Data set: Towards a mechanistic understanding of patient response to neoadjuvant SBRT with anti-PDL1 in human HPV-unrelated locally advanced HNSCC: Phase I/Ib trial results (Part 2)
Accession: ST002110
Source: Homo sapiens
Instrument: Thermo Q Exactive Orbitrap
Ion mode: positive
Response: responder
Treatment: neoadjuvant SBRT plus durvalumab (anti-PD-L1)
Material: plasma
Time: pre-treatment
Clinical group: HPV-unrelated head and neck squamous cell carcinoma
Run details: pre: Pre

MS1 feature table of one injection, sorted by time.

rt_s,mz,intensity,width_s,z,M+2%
250,144.989,5.2e4,2,-,-
251,187.007,4.2e4,3,-,-
251,84.057,2.1e5,2,-,-
251,314.854,7.7e4,7,-,-
251,172.996,6.1e4,10,-,-
251,212.011,5.9e4,2,-,-
251,214.012,4.4e4,2,-,-
251,176.958,4.0e4,3,-,-
252,133.033,1.3e5,4,-,-
252,142.123,4.9e4,13,-,-
252,209.946,4.5e4,3,-,-
252,187.960,4.0e4,4,-,-
252,190.050,7.5e4,14,-,-
252,383.983,7.1e4,10,-,-
252,210.009,6.6e4,12,-,-
252,235.180,6.6e4,3,-,-
252,312.854,5.9e4,3,-,-
252,238.952,4.8e4,19,-,-
252,90.008,1.6e5,4,-,-
252,339.908,4.4e4,2,-,-
252,223.974,4.1e4,2,-,-
253,290.912,5.2e4,15,-,-
253,98.060,4.6e4,2,-,-
253,371.020,4.5e4,4,-,-
253,142.962,6.2e4,38,-,-
254,194.096,4.8e4,2,-,-
254,354.041,4.3e4,4,-,-
254,128.971,4.3e4,6,-,-
254,294.883,4.5e4,2,-,-
255,357.008,4.6e4,7,-,-
255,236.957,1.1e5,25,-,-
255,355.011,8.9e4,26,-,-
255,489.958,6.2e4,16,-,-
255,269.902,5.1e4,10,-,-
255,354.285,5.0e4,7,-,-
255,187.931,4.7e4,18,-,-
255,235.092,4.3e4,3,-,-
255,488.961,4.1e4,4,-,-
255,363.036,3.3e4,3,-,-
255,351.013,4.4e4,2,-,-
255,127.075,3.5e4,4,-,-
257,91.009,5.6e4,8,-,-
258,314.854,4.6e4,4,-,-
258,142.997,4.1e4,3,-,-
258,90.008,8.8e4,4,-,-
258,198.978,6.2e4,5,-,-
258,94.545,4.1e4,2,-,-
258,195.088,3.9e4,15,-,-
258,313.855,3.7e4,4,-,-
258,172.152,3.3e4,3,-,-
258,127.075,4.8e4,3,-,-
258,129.066,3.5e4,4,-,-
259,100.014,1.6e5,3,-,-
259,183.102,3.8e4,5,-,-
259,140.082,5.4e4,39,-,-
260,191.956,4.8e4,13,-,-
260,122.060,2.9e4,4,-,-
260,87.044,4.2e4,3,-,-
261,321.905,4.5e4,3,-,-
261,122.096,3.9e4,4,-,-
261,310.022,3.8e4,9,-,-
261,199.180,3.7e4,2,-,-
261,173.081,3.3e4,5,-,-
261,105.520,3.3e4,3,-,-
262,145.960,4.2e4,8,-,-
262,128.971,3.9e4,15,-,-
262,158.081,3.7e4,2,-,-
262,175.999,3.4e4,4,-,-
262,129.979,4.5e4,40,-,-
262,179.991,3.6e4,5,-,-
262,241.216,3.6e4,3,-,-
262,144.989,3.4e4,7,-,-
262,252.944,3.2e4,3,-,-
263,86.084,4.3e4,33,-,-
263,132.032,3.9e4,2,-,-
263,116.107,3.0e4,1,-,-
263,100.014,1.6e5,3,-,-
263,212.944,4.0e4,9,-,-
263,238.004,4.0e4,6,-,-
263,79.997,4.0e4,3,-,-
264,269.902,4.8e4,12,-,-
264,357.008,4.2e4,4,-,-
264,308.887,3.6e4,3,-,-
264,187.097,4.9e4,5,-,-
264,169.002,3.7e4,2,-,-
264,88.004,3.6e4,2,-,-
264,313.855,3.4e4,2,-,-
265,342.015,2.8e4,6,-,-
265,187.126,4.0e4,6,-,-
265,181.122,3.5e4,4,-,-
265,130.533,1.0e5,1,-,-
265,133.530,7.3e4,3,-,-
265,127.075,5.5e4,7,-,-
265,159.006,4.3e4,20,-,-
265,354.285,3.8e4,4,-,-
265,225.987,3.7e4,5,-,-
265,136.062,3.5e4,7,-,-
265,155.967,3.4e4,6,-,-
265,97.040,3.4e4,4,-,-
266,135.927,3.9e4,4,-,-
266,169.960,3.1e4,9,-,-
266,99.080,3.1e4,2,-,-
266,290.978,2.9e4,9,-,-
266,228.232,2.9e4,4,-,-
266,112.520,2.4e5,10,-,-
266,117.102,3.3e4,9,-,-
267,88.509,3.1e4,4,-,-
267,215.128,4.0e4,19,-,-
267,321.905,3.3e4,4,-,-
268,357.008,3.8e4,10,-,-
268,275.900,2.7e4,3,-,-
268,105.520,2.5e4,2,-,-
268,351.012,4.5e4,14,-,-
268,289.980,3.1e4,2,-,-
268,147.952,2.7e4,4,-,-
268,169.086,4.2e4,18,-,-
268,159.962,3.3e4,8,-,-
268,153.127,3.0e4,8,-,-
268,143.118,2.9e4,3,-,-
268,103.095,2.9e4,3,-,-
268,143.931,2.9e4,3,-,-
268,238.004,2.6e4,2,-,-
268,173.978,2.6e4,4,-,-
269,132.035,7.5e4,2,-,-
269,110.522,2.5e5,4,-,-
269,109.022,2.1e5,4,-,-
269,153.938,4.1e4,7,-,-
269,97.040,3.0e4,4,-,-
269,307.914,2.8e4,3,-,-
269,176.927,2.9e4,3,-,-
269,97.065,2.8e4,2,-,-
269,137.079,2.4e4,3,-,-
270,139.039,2.9e4,3,-,-
271,187.981,3.7e4,3,-,-
271,124.039,3.5e4,8,-,-
271,241.998,3.4e4,2,-,-
271,113.518,2.9e4,5,-,-
272,170.985,3.0e4,2,-,-
272,180.034,2.9e4,2,-,-
272,228.232,2.8e4,3,-,-
272,112.076,2.5e4,4,-,-
273,158.081,3.5e4,12,-,-
273,199.180,2.8e4,4,-,-
273,235.169,3.1e4,5,-,-
273,252.943,3.0e4,5,-,-
273,146.961,4.3e4,6,-,-
273,98.955,3.5e4,16,-,-
273,173.977,3.3e4,8,-,-
273,137.096,2.7e4,5,-,-
274,123.080,3.5e4,7,-,-
274,354.285,3.7e4,17,-,-
274,320.907,2.9e4,3,-,-
274,101.096,2.8e4,4,-,-
274,123.117,2.8e4,7,-,-
274,138.055,2.5e4,6,-,-
274,143.118,3.6e4,3,-,-
274,173.081,3.6e4,8,-,-
274,294.862,3.4e4,4,-,-
274,322.887,3.0e4,5,-,-
274,126.967,2.9e4,4,-,-
274,85.028,2.6e4,3,-,-
275,160.985,7.3e4,9,-,-
275,321.905,3.7e4,6,-,-
275,172.152,3.4e4,6,-,-
275,94.065,3.4e4,3,-,-
275,115.039,3.3e4,8,-,-
275,169.960,3.2e4,8,-,-
275,119.975,3.1e4,5,-,-
275,132.102,3.0e4,4,-,-
275,125.060,2.8e4,4,-,-
275,79.996,4.7e4,9,-,-
276,164.995,2.9e4,4,-,-
277,109.022,1.2e5,6,-,-
277,143.107,3.3e4,11,-,-
277,159.965,3.2e4,8,-,-
277,122.547,8.4e4,5,-,-
277,133.530,3.9e4,6,-,-
277,172.985,3.5e4,9,-,-
277,212.944,2.9e4,2,-,-
277,83.085,2.8e4,2,-,-
278,187.096,4.1e4,15,-,-
278,137.923,3.5e4,17,-,-
278,195.138,3.0e4,4,-,-
278,99.014,1.2e5,5,-,-
278,140.983,1.1e5,17,-,-
278,227.200,3.2e4,5,-,-
278,290.912,3.0e4,1,-,-
278,166.004,2.5e4,2,-,-
278,153.127,3.7e4,8,-,-
278,185.154,3.5e4,22,-,-
278,114.066,3.2e4,12,-,-
278,159.962,2.9e4,5,-,-
279,81.521,4.0e4,8,-,-
279,180.978,3.6e4,10,-,-
279,201.991,3.2e4,4,-,-
279,97.040,3.0e4,6,-,-
279,191.956,3.7e4,10,-,-
279,228.232,3.5e4,5,-,-
279,141.102,3.5e4,3,-,-
279,159.006,3.3e4,12,-,-
279,139.039,3.2e4,3,-,-
279,159.084,3.2e4,5,-,-
279,155.967,2.9e4,7,-,-
279,113.518,2.6e4,5,-,-
280,290.978,4.0e4,10,-,-
280,147.076,3.4e4,24,-,-
280,237.945,3.3e4,6,-,-
280,128.971,3.3e4,4,-,-
280,126.055,2.9e4,5,-,-
280,179.093,4.3e4,26,-,-
280,241.998,3.0e4,3,-,-
281,110.522,1.5e5,16,-,-
281,121.941,3.4e4,8,-,-
281,211.169,2.8e4,5,-,-
281,99.014,1.3e5,7,-,-
281,160.986,8.0e4,5,-,-
281,221.994,3.3e4,6,-,-
281,290.912,2.9e4,3,-,-
281,127.112,2.8e4,2,-,-
281,173.117,2.7e4,4,-,-
282,187.981,4.0e4,8,-,-
282,144.024,3.5e4,13,-,-
282,123.080,3.4e4,12,-,-
282,252.943,2.7e4,4,-,-
282,83.085,3.3e4,3,-,-
283,135.945,4.7e4,28,-,-
283,144.102,3.7e4,4,-,-
283,363.036,3.5e4,8,-,-
283,321.905,3.4e4,5,-,-
283,126.967,2.8e4,4,-,-
283,322.887,2.5e4,3,-,-
283,91.050,3.3e4,6,-,-
283,289.980,2.9e4,5,-,-
283,123.117,2.9e4,9,-,-
284,96.044,3.7e4,31,-,-
284,294.862,3.3e4,4,-,-
284,267.901,2.8e4,2,-,-
284,165.963,3.6e4,12,-,-
284,138.055,2.7e4,5,-,-
284,180.034,3.0e4,6,-,-
284,98.955,2.9e4,4,-,-
284,124.039,2.8e4,7,-,-
286,191.956,2.7e4,4,-,-
286,151.075,3.3e4,6,-,-
287,160.985,6.5e4,3,-,-
287,153.938,5.3e4,8,-,-
287,247.943,3.8e4,7,-,-
287,227.200,3.3e4,5,-,-
287,199.180,3.3e4,6,-,-
287,187.981,3.2e4,7,-,-
287,173.117,3.2e4,12,-,-
287,97.065,3.2e4,8,-,-
287,126.055,3.1e4,6,-,-
287,213.185,3.0e4,3,-,-
287,146.961,3.0e4,11,-,-
287,172.153,2.8e4,3,-,-
287,241.216,2.8e4,5,-,-
287,228.232,2.7e4,4,-,-
287,172.985,3.7e4,6,-,-
287,81.521,3.7e4,12,-,-
287,135.927,3.4e4,24,-,-
287,173.977,3.1e4,8,-,-
287,182.948,3.1e4,7,-,-
287,129.091,2.9e4,7,-,-
287,177.980,2.7e4,3,-,-
287,88.023,3.3e4,12,-,-
287,118.943,2.9e4,4,-,-
287,101.096,2.9e4,8,-,-
287,112.076,2.8e4,6,-,-
287,147.952,2.7e4,7,-,-
287,219.966,2.7e4,4,-,-
288,124.039,3.9e4,2,-,-
288,69.994,3.4e4,8,-,-
288,290.978,3.4e4,4,-,-
288,237.945,3.3e4,3,-,-
288,83.085,2.8e4,4,-,-
288,193.999,2.8e4,6,-,-
288,159.962,2.4e4,3,-,-
288,114.066,3.2e4,6,-,-
288,169.960,3.1e4,6,-,-
288,102.066,2.5e4,3,-,-
288,79.997,2.9e4,3,-,-
288,195.138,2.8e4,5,-,-
289,162.981,3.0e4,5,-,-
290,106.520,3.8e4,15,-,-
290,191.956,3.3e4,2,-,-
290,122.547,7.8e4,10,-,-
290,165.963,3.1e4,6,-,-
290,160.985,5.8e4,3,-,-
291,192.967,3.1e4,6,-,-
291,363.036,3.0e4,6,-,-
291,125.060,3.1e4,7,-,-
292,326.937,3.4e4,2,-,-
292,115.039,3.1e4,9,-,-
292,97.065,3.0e4,8,-,-
292,118.943,2.9e4,3,-,-
292,102.066,2.3e4,4,-,-
292,143.107,3.7e4,20,-,-
292,153.998,3.0e4,3,-,-
292,173.977,2.9e4,2,-,-
293,139.039,3.0e4,5,-,-
293,112.076,2.7e4,2,-,-
294,169.960,3.3e4,5,-,-
294,195.138,3.2e4,2,-,-
294,139.018,3.0e4,4,-,-
294,132.048,3.1e4,5,-,-
294,137.096,2.6e4,4,-,-
295,136.062,2.8e4,2,-,-
295,172.152,3.3e4,8,-,-
295,144.024,3.1e4,11,-,-
295,199.180,3.1e4,7,-,-
295,241.216,2.7e4,2,-,-
295,79.997,3.1e4,3,-,-
296,187.981,3.9e4,4,-,-
296,212.944,3.9e4,5,-,-
296,155.991,3.1e4,3,-,-
296,110.009,3.0e4,4,-,-
296,98.955,2.9e4,4,-,-
296,147.952,2.6e4,5,-,-
296,215.128,3.9e4,4,-,-
296,83.085,3.8e4,6,-,-
296,86.084,3.0e4,6,-,-
296,138.055,2.8e4,8,-,-
296,289.980,2.5e4,4,-,-
297,213.185,2.8e4,3,-,-
297,165.963,3.4e4,2,-,-
297,237.945,2.8e4,7,-,-
298,179.093,3.9e4,4,-,-
298,252.943,3.1e4,7,-,-
